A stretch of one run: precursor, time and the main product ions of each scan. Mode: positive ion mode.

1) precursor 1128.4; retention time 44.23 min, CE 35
**big peaks [> 33 %]** 1068.5
**mid-size peaks [8–33 %]** 1045.0	1067.6	1069.5	1069.7	1074.8	1075.0	1108.4	1108.7
**small peaks [≤ 8 %]** 643.3	750.9	761.1	779.0	796.9	896.5	912.8	997.5	1009.0	1027.0	1044.6	1067.2	1070.7	1098.7	1109.6

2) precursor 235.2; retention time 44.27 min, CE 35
**big peaks [> 33 %]** 85.9
**small peaks [≤ 8 %]** 86.9

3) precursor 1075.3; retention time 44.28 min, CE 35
**big peaks [> 33 %]** 339.0	356.9	487.1	489.1	501.1	779.2	1031.2	1045.0	1045.3	1057.0	1058.1
**mid-size peaks [8–33 %]** 310.9	327.0	353.1	363.4	375.2	459.2	519.1	664.9	677.1	695.0	700.9	719.1	797.0	797.2	808.9	809.1	894.9	913.9	943.3	1027.1	1029.3	1031.5	1039.1	1055.1	1058.3

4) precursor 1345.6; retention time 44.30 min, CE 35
**big peaks [> 33 %]** 817.4	861.4	1301.5	1302.5
**mid-size peaks [8–33 %]** 818.4	862.4	1303.4
**small peaks [≤ 8 %]** 507.0	775.4	863.4	1155.5	1199.4

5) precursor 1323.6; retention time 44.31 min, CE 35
**big peaks [> 33 %]** 599.1	616.9	1177.0
**mid-size peaks [8–33 %]** 423.2	440.9	441.2	581.2	605.0	634.8	635.0	781.0	796.7	797.0	797.2	838.8	839.1
**small peaks [≤ 8 %]** 405.4	526.7	598.3	779.0	796.4	820.6	865.0	883.0	942.9	996.6	996.8	1014.5

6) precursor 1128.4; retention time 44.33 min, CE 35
**big peaks [> 33 %]** 1068.5	1108.5
**mid-size peaks [8–33 %]** 643.4	1009.1	1044.9	1067.3	1067.6	1067.9	1069.6	1074.6	1075.0
**small peaks [≤ 8 %]** 519.3	665.0	689.0	750.8	751.0	766.3	778.7	778.9	796.6	797.0	803.0	894.9	896.7	896.9	912.7	991.0	997.5	1026.9	1040.4	1044.4	1092.5	1098.5	1098.7	1109.4	1109.7

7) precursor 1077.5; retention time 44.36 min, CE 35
**big peaks [> 33 %]** 421.2	439.2	457.2	588.9	597.3	615.2	719.2	764.5	764.9	1005.5	1057.9	1058.1
**mid-size peaks [8–33 %]** 339.0	423.5	439.5	500.8	570.9	632.8	768.0	782.7	797.1	879.2	914.1	914.8	915.0	943.9	944.8	945.0	990.1	1028.5	1044.1	1045.7	1046.0	1046.2	1058.3	1059.1

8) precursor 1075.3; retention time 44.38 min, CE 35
**big peaks [> 33 %]** 327.1	338.9	357.0	483.3	489.1	1009.1	1031.3	1045.1	1056.9	1057.2
**mid-size peaks [8–33 %]** 317.0	339.3	363.1	393.1	577.1	597.3	601.1	647.1	664.9	695.1	719.3	755.0	757.0	797.1	809.0	849.1	881.0	989.9	1016.3	1021.5	1032.0	1039.1	1044.2	1050.6	1058.1	1058.4

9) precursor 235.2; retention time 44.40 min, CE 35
**big peaks [> 33 %]** 86.0
**small peaks [≤ 8 %]** 87.0

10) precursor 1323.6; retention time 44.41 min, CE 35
**big peaks [> 33 %]** 423.2	599.1	616.9	1177.0
**mid-size peaks [8–33 %]** 405.2	440.9	441.2	581.1	581.3	634.9	779.1	796.9	797.1	838.7	838.9
**small peaks [≤ 8 %]** 598.3	604.9	605.1	634.2	762.6	763.0	778.6	778.9	780.6	781.0	864.8	882.8	943.0	996.2	997.0	1078.4	1176.1	1286.9

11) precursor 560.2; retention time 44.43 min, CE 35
**big peaks [> 33 %]** 217.0	361.1	363.0	378.5	378.8
**mid-size peaks [8–33 %]** 474.2	474.5
**small peaks [≤ 8 %]** 234.7	311.0	325.0	342.7	345.0	379.7	462.5	471.5	471.7	472.1	523.0	524.9	541.2	544.0

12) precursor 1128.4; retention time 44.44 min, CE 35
**big peaks [> 33 %]** 1068.5
**mid-size peaks [8–33 %]** 997.5	1045.0	1067.6	1069.5	1074.9	1108.5
**small peaks [≤ 8 %]** 643.1	1008.9	1026.8	1027.1	1040.7	1044.6	1070.5	1098.6	1109.5

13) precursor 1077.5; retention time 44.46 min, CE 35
**big peaks [> 33 %]** 597.3	615.1	764.7	765.0
**mid-size peaks [8–33 %]** 339.1	421.2	439.3	441.0	457.1	588.6	589.0	596.8	597.1	633.0	719.2	719.9	720.2	732.2	782.7	783.0	810.2	810.4	851.2	880.3	944.5	944.9	945.2	994.5	1033.4	1046.0	1046.4	1047.2	1053.2	1057.7	1058.7	1059.3

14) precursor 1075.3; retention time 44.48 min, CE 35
**big peaks [> 33 %]** 327.1	339.1	351.7	357.1	363.1	404.0	435.2	487.0	489.1	499.0	501.2	598.9	695.3	719.1	751.2	761.1	790.9	797.0	851.3	913.1	1030.8	1056.0	1056.2	1057.2	1059.5
**mid-size peaks [8–33 %]** 453.2	513.3	522.0	569.2	679.3	714.1	943.1	1022.0	1038.2	1044.9	1045.2

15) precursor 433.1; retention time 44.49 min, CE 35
**big peaks [> 33 %]** 287.0

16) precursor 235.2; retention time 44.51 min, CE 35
**big peaks [> 33 %]** 85.9
**small peaks [≤ 8 %]** 86.9

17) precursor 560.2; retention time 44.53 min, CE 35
**big peaks [> 33 %]** 361.0	363.0	378.7
**mid-size peaks [8–33 %]** 217.0	342.9	474.1
**small peaks [≤ 8 %]** 198.9	325.1	342.5	345.0	362.1	380.6	471.4	472.2	474.4	477.9	503.5	525.0

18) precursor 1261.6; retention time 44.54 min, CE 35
**big peaks [> 33 %]** 597.0	614.9	755.0	773.1	791.0	952.9	1115.0
**mid-size peaks [8–33 %]** 435.2	453.2	579.0	579.3	611.1	760.8	761.1	772.6	772.9	777.1	1098.6	1098.9
**small peaks [≤ 8 %]** 407.1	407.5	470.7	470.9	471.1	471.3	567.0	611.4	629.1	759.1	776.8	923.1	936.6	936.9	1099.3

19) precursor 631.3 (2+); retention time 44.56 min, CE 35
**big peaks [> 33 %]** 477.0	549.8	557.8	953.0
**mid-size peaks [8–33 %]** 386.9	395.9	461.8	468.0	468.9	477.5	550.3	558.5	615.0	777.1	791.0	954.0
**small peaks [≤ 8 %]** 298.8	299.0	308.2	309.0	379.9	388.7	441.9	522.9	614.6	773.0

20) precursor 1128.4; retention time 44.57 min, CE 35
**big peaks [> 33 %]** 1068.5
**mid-size peaks [8–33 %]** 1044.8	1045.0	1067.5	1069.5	1075.0	1108.6	1109.5
**small peaks [≤ 8 %]** 750.8	997.5	1026.9	1027.2	1046.6	1062.4	1062.7	1062.9	1066.5	1070.3	1070.6	1098.6

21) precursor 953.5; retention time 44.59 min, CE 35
**big peaks [> 33 %]** 453.2	597.0	755.1	773.1	790.9
**mid-size peaks [8–33 %]** 435.2	471.1	579.0	610.9	611.2	615.0	772.8
**small peaks [≤ 8 %]** 389.3	395.1	407.1	407.4	423.2	470.7	565.3	567.2	629.1	647.0	756.1	772.3

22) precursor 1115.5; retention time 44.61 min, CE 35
**big peaks [> 33 %]** 435.1	453.1	597.0	615.0	755.1	773.1	790.9	953.0
**mid-size peaks [8–33 %]** 389.2	395.3	395.4	407.1	407.3	408.2	423.2	470.9	471.3	579.0	598.0	611.0	611.2	611.4	628.9	629.2	737.1	756.0	758.8	772.5	774.0	776.6	776.9	777.1	791.9	954.0	1071.2	1071.4

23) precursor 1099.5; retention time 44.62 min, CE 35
**big peaks [> 33 %]** 597.0	615.1	755.1	772.9	952.9
**mid-size peaks [8–33 %]** 407.3	435.2	453.1	579.0	611.0	611.3	614.8	760.8	761.1	790.7	791.1	937.0
**small peaks [≤ 8 %]** 423.1	434.8	453.6	471.0	493.0	610.7	629.4	761.3	772.2	918.7	935.4	936.7	968.2	1048.9	1054.3

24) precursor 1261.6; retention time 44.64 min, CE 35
**big peaks [> 33 %]** 597.0	615.0	755.0	772.9	791.0	953.0	1114.8	1115.2
**mid-size peaks [8–33 %]** 435.2	453.1	471.0	578.9	579.2	611.1	761.0	773.2	777.1	936.8	1098.8	1099.1
**small peaks [≤ 8 %]** 390.9	395.1	567.1	614.3	628.9	758.9	773.8	792.1	922.9	936.3	936.5	937.0	954.1	1114.1	1115.8	1116.1

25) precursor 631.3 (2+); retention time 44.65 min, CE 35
**big peaks [> 33 %]** 477.0	549.9	557.8
**mid-size peaks [8–33 %]** 299.0	387.0	467.9	468.9	615.1	777.0	790.9	952.9
**small peaks [≤ 8 %]** 290.1	308.9	380.0	395.8	396.0	461.8	596.9	597.1

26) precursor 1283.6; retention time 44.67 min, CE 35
**big peaks [> 33 %]** 799.3	800.2	800.4
**mid-size peaks [8–33 %]** 507.1	1021.3	1022.4	1137.3
**small peaks [≤ 8 %]** 801.3	975.2	977.3	1020.9	1022.7	1138.4	1138.6

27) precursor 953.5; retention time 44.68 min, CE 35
**big peaks [> 33 %]** 435.2	453.2	597.0	615.0	754.9	755.2	773.0	791.0
**mid-size peaks [8–33 %]** 407.2	423.2	471.1	567.1	579.0	579.4	611.2	629.0	756.2
**small peaks [≤ 8 %]** 395.0	395.2	470.7	565.2	598.2	646.6	646.9

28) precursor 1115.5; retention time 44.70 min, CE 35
**big peaks [> 33 %]** 435.1	453.1	597.0	615.0	755.0	773.0	791.0	952.9	953.2
**mid-size peaks [8–33 %]** 395.1	395.3	407.0	407.4	423.3	435.7	471.0	471.3	539.1	565.4	567.0	579.1	598.2	610.8	611.1	616.2	628.9	629.2	756.1	759.0	772.6	776.9	777.2	791.8	953.8	954.1
**small peaks [≤ 8 %]** 593.1

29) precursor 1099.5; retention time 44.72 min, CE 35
**big peaks [> 33 %]** 596.9	597.1	755.1	772.7	773.0	953.0
**mid-size peaks [8–33 %]** 423.2	434.9	435.2	453.2	578.8	579.1	579.4	611.0	614.8	615.0	760.5	760.9	761.1	772.3	790.6	790.9	791.2	936.4	936.8	937.1
**small peaks [≤ 8 %]** 395.1	471.2	567.0	611.3	629.3	681.3	791.5	919.0	935.1	1003.1

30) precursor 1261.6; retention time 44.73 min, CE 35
**big peaks [> 33 %]** 596.8	597.1	615.0	755.0	772.9	791.0	952.9	1115.0
**mid-size peaks [8–33 %]** 407.2	435.2	453.2	470.9	471.1	567.1	579.0	611.0	611.3	761.0	777.1	1098.5	1098.9
**small peaks [≤ 8 %]** 423.3	578.6	629.0	776.7	789.9	922.7	923.0	936.6	936.9

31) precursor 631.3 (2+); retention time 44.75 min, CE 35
**big peaks [> 33 %]** 467.9	477.0	549.9	557.8
**mid-size peaks [8–33 %]** 299.0	386.8	395.9	461.8	468.8	550.4	615.0	777.0	790.9	952.9
**small peaks [≤ 8 %]** 290.1	307.7	379.8	380.8	381.0	395.6	443.9	458.9	459.8	461.5	469.3	469.4	523.0	541.0	596.7	759.2	777.9	778.1	790.5	953.6	953.8	954.1

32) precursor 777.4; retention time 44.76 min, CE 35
**big peaks [> 33 %]** 435.2	453.1	615.0
**mid-size peaks [8–33 %]** 395.2	407.2	471.0	567.0	579.1	597.0
**small peaks [≤ 8 %]** 247.0	423.1	579.3	615.8

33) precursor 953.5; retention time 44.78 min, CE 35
**big peaks [> 33 %]** 453.1	597.0	615.0	755.1	773.0	791.0
**mid-size peaks [8–33 %]** 435.2	470.8	471.1	611.1	629.0	647.0
**small peaks [≤ 8 %]** 395.2	407.1	407.4	423.2	565.2	579.0	790.1

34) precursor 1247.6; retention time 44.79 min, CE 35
**big peaks [> 33 %]** 453.1	596.8	597.1	614.9	615.1	755.1	772.8	773.2	790.8	791.1	953.0	1085.0	1114.8	1115.0	1115.3
**mid-size peaks [8–33 %]** 435.2	471.1	579.1	580.2	598.2	610.9	611.2	629.1	756.0	756.2	759.1	774.2	776.7	777.0	777.2	791.9	792.2	923.8	954.0	1116.1
**small peaks [≤ 8 %]** 407.3

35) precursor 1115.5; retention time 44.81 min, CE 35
**big peaks [> 33 %]** 453.3	597.0	615.0	755.1	773.1	790.9	952.9	953.2
**mid-size peaks [8–33 %]** 407.4	435.0	435.3	435.5	470.6	470.9	471.2	567.0	579.1	610.8	611.1	614.6	616.2	772.1	772.4	776.9	777.1	954.1	1071.3	1097.2
**small peaks [≤ 8 %]** 423.4	583.2	592.8	628.8	629.0	952.1	1042.1	1096.3

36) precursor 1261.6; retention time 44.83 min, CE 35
**big peaks [> 33 %]** 453.1	597.0	615.0	755.0	772.9	790.9	952.8	953.2	1115.0
**mid-size peaks [8–33 %]** 407.3	435.3	471.1	579.1	611.0	611.2	629.0	760.7	761.0	776.5	776.6	777.1	790.1	936.5	936.8	1098.3	1098.7	1099.0
**small peaks [≤ 8 %]** 395.3	565.4	597.5	761.2	775.4	918.9	923.3	934.8	952.2

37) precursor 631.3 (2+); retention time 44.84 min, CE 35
**big peaks [> 33 %]** 467.9	468.8	477.0	549.9	557.9	777.0	953.0
**mid-size peaks [8–33 %]** 290.1	299.0	379.9	380.9	386.9	388.8	395.9	443.9	461.7	462.0	522.9	540.6	540.9	550.6	591.5	592.1	615.0	790.9
**small peaks [≤ 8 %]** 299.3	304.8	308.8	309.1	458.9	592.6	596.8	599.2	759.0	778.0	954.0

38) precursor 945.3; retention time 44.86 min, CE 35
**big peaks [> 33 %]** 667.0
**mid-size peaks [8–33 %]** 311.2	314.8	325.1	353.0	353.2	357.0	365.1	367.0	388.9	407.1	419.0	443.1	551.1	565.1	583.2	600.8	601.1	605.0	616.7	631.1	649.1	685.0	685.2	696.9	767.3	861.0	879.0	897.1	908.9	913.3	914.3	914.4	914.9	926.1	927.0

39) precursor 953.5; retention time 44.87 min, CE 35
**big peaks [> 33 %]** 790.9
**mid-size peaks [8–33 %]** 395.2	435.3	453.0	453.3	470.9	471.1	596.9	611.0	615.0	754.8	755.1	773.0
**small peaks [≤ 8 %]** 407.2	423.2	579.1	579.3	593.2	611.3	628.8	629.1	629.5	646.9

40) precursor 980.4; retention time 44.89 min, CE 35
**big peaks [> 33 %]** 667.0	944.8
**mid-size peaks [8–33 %]** 311.1	323.1	325.1	340.6	341.0	356.8	357.0	365.1	367.2	419.1	473.1	559.0	587.0	600.7	601.1	605.0	631.0	654.9	696.9	861.0	879.1	897.2	914.9	944.1	945.8
**small peaks [≤ 8 %]** 338.7	353.1	407.1	565.0	573.0	649.2	678.9	684.9	896.8

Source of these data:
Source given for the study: Lotus japonicus
Mass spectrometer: LTQ-FT (Thermo Fisher Scientific)
Sample: organism: Lotus japonicus; ecotype: MG-20; tissue: stem
Data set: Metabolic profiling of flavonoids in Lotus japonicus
